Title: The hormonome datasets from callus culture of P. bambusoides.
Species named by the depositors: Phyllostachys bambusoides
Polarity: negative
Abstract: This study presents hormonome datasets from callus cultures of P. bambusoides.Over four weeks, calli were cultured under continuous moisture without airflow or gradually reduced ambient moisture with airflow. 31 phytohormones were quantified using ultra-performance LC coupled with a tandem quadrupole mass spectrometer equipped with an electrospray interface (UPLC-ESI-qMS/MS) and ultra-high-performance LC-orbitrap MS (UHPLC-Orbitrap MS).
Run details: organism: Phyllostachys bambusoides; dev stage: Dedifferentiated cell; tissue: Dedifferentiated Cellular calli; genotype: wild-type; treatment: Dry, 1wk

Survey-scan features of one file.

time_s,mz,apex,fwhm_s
367,291.091,1.4e5,9
367,289.025,3.3e3,5
370,291.181,2.9e5,5
371,289.166,3.1e6,4
371,291.172,4.7e4,4
373,290.988,1.5e3,3
375,291.008,8.9e2,3
378,291.099,1.1e4,10
380,291.160,2.4e3,10
380,289.076,1.6e4,8
381,288.984,2.1e3,3
381,291.008,1.0e3,3
382,289.113,5.3e3,8
382,289.060,2.6e3,6
383,291.181,1.3e5,6
385,291.172,2.4e4,25
385,289.120,1.8e4,6
385,291.145,4.8e4,12
386,289.084,5.5e3,10
388,291.091,4.9e5,6
389,289.130,1.9e5,8
391,291.160,1.6e3,10
395,291.181,1.2e5,5
396,289.166,1.4e6,26
398,289.149,1.0e4,17
398,289.152,8.0e3,12
398,289.187,3.5e3,3
398,291.125,2.0e3,3
399,291.196,1.5e3,6
400,289.061,3.1e3,5
402,291.126,1.5e3,3
402,288.965,6.5e3,6
403,289.084,9.4e3,6
403,290.987,1.6e3,5
403,289.024,2.9e3,5
404,291.118,4.6e3,5
405,289.049,2.3e3,4
405,291.045,1.1e3,3
405,289.144,2.4e3,4
409,291.161,1.7e3,5
411,291.052,3.3e3,8
411,291.195,1.7e3,4
412,289.120,1.1e4,7
412,289.113,3.1e3,12
412,291.096,6.4e5,6
413,289.049,2.9e3,12
414,289.084,7.8e3,7
414,291.063,2.7e4,5
415,289.183,9.8e3,9
415,289.179,7.7e3,6
415,289.187,3.3e3,6
417,291.145,1.7e5,8
418,290.988,1.6e3,9
419,289.112,1.9e3,2
419,291.008,1.5e3,3
422,291.071,5.1e3,7
423,289.166,2.2e6,6
424,291.135,1.8e5,25
425,291.109,3.4e4,9
426,289.092,1.8e5,6
428,289.084,9.2e3,8
429,291.196,1.8e3,4
429,291.159,1.4e3,4
431,289.049,2.0e3,9
432,291.091,5.7e4,8
433,291.145,2.7e5,6
435,289.166,2.2e6,6
436,291.171,3.6e4,7
437,291.051,4.2e3,10
439,289.069,3.1e3,4
439,291.008,1.4e3,2
440,289.084,5.5e3,9
440,289.112,1.5e3,3
443,291.123,1.5e3,7
443,289.062,1.7e4,24
443,289.121,1.4e4,5
443,291.160,1.7e3,8
448,289.130,3.1e5,8
449,291.125,1.5e3,6
449,289.112,3.6e3,2
451,137.049,6.2e3,3
451,137.052,5.2e3,4
451,137.044,1.3e3,5
452,141.056,1.8e4,11
453,136.991,3.1e3,4
454,141.092,1.3e4,7
455,140.986,4.8e4,5
457,137.004,3.0e3,8
459,141.050,7.9e3,9
459,137.020,2.8e4,7
460,140.986,5.1e4,6
462,141.067,7.6e2,7
463,137.036,3.6e3,18
465,137.097,1.2e3,8
466,141.031,3.8e3,28
466,140.994,7.9e2,6
467,136.991,3.2e3,6
467,137.044,1.2e3,15
468,141.017,4.9e4,66
469,137.024,1.9e5,27
469,140.986,5.2e4,14
472,137.061,3.7e3,6
473,141.067,7.2e2,4
475,137.061,3.2e3,2
476,137.036,3.7e3,17
476,136.974,1.3e3,5
477,140.986,4.8e4,2
481,141.050,6.3e5,8
482,137.061,4.1e3,11
482,141.044,4.1e3,5
484,137.019,1.5e3,3
484,137.044,9.1e2,6
484,141.067,9.9e2,4
486,137.024,1.9e5,20
487,137.036,3.4e3,2
488,140.986,5.0e4,2
489,137.036,3.1e3,12
490,136.991,3.1e3,4
492,136.991,2.4e3,2
492,140.986,5.6e4,4
493,137.061,3.6e3,12
495,137.097,1.3e3,5
496,137.044,1.7e3,8
496,140.986,4.5e4,5
497,141.092,1.3e4,19
500,136.863,4.4e2,4
502,141.056,2.9e4,8
502,136.991,2.4e3,5
503,140.986,5.0e4,3
506,137.044,9.3e2,5
506,140.994,9.4e2,3
507,136.991,2.0e3,2
507,137.049,1.7e3,8
507,137.052,1.5e3,5
508,137.036,2.9e3,4
510,136.991,2.6e3,5
510,141.056,9.5e3,9
510,141.031,4.6e3,36
513,140.986,5.4e4,14
516,137.044,7.9e2,5
517,141.092,1.8e4,8
518,141.023,6.4e2,2
519,137.024,1.0e5,15
521,141.056,8.7e3,4
522,140.986,5.7e4,5
523,347.118,5.4e4,6
527,347.148,1.3e4,5
527,349.086,3.6e3,2
528,347.172,7.6e5,5
528,349.177,4.5e4,5
528,349.115,2.5e4,7
529,349.070,5.7e3,5
532,347.089,4.0e4,5
532,349.151,3.4e5,7
537,349.187,2.7e5,20
538,347.056,2.4e3,10
541,347.190,1.1e4,5
542,347.126,5.8e4,6
542,349.163,2.1e6,5
544,346.995,8.0e4,47
545,349.223,7.1e3,9
546,347.081,1.6e4,7
546,347.099,3.1e3,3
546,349.115,6.6e3,13
548,347.172,3.2e5,6
550,349.070,2.2e3,5
552,349.094,2.1e5,5
552,347.055,2.3e3,3
557,346.962,1.6e3,7
558,347.100,2.4e3,7
561,347.090,5.9e3,11
562,347.031,4.1e3,6
562,349.212,1.7e3,7
564,347.135,4.2e5,5
565,349.141,2.0e4,6
565,349.164,3.6e3,6
565,349.105,6.6e3,16
568,347.117,1.1e4,6
569,347.078,2.8e4,4
571,179.046,1.7e3,5
573,174.049,1.1e3,17
574,179.108,1.8e3,7
577,174.041,2.0e3,42
577,179.088,4.1e4,6
583,179.119,2.2e3,7
583,179.108,1.5e3,6
586,178.994,3.7e3,119
590,174.085,1.1e5,6
593,174.122,8.7e3,6
595,178.999,4.2e3,119
596,174.097,1.8e3,6
597,178.978,3.2e4,85
598,179.056,5.8e3,119
600,179.108,1.8e3,9
603,174.049,1.2e3,18
604,179.035,1.3e5,9
605,173.926,8.4e2,7
606,179.048,3.3e4,7
607,174.077,6.0e2,3
611,174.097,7.6e2,4
